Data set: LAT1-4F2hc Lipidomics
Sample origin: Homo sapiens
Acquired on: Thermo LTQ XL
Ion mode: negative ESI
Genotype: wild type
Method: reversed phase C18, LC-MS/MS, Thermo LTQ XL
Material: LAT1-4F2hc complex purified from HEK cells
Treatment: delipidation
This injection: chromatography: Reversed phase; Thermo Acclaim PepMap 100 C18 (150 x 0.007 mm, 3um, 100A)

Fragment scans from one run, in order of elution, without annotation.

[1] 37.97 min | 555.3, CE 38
ProductMz	RelativeIntensity
509.2	1000

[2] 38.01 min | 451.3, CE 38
ProductMz	RelativeIntensity
405.3	1000
430.9	49

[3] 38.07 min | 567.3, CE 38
ProductMz	RelativeIntensity
405.3	1000

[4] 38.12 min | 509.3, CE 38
ProductMz	RelativeIntensity
161.0	112
179.0	188
347.1	1000

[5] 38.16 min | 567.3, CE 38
ProductMz	RelativeIntensity
405.2	1000

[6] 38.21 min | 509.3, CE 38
ProductMz	RelativeIntensity
161.0	107
179.0	192
347.1	1000

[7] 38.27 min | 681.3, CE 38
ProductMz	RelativeIntensity
613.0	123
634.5	151
635.2	1000
661.0	66

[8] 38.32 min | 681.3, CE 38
ProductMz	RelativeIntensity
613.0	62
635.1	1000
661.0	43

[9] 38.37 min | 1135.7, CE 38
ProductMz	RelativeIntensity
567.3	1000

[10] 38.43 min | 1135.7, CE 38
ProductMz	RelativeIntensity
567.3	1000

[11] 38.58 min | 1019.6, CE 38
ProductMz	RelativeIntensity
509.3	1000
875.0	92
958.8	121
960.2	111
974.9	95
999.1	139
1000.2	73
1001.2	90
1004.0	120
1005.6	65

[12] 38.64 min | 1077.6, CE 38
ProductMz	RelativeIntensity
404.9	41
509.3	267
567.3	1000
1046.7	61
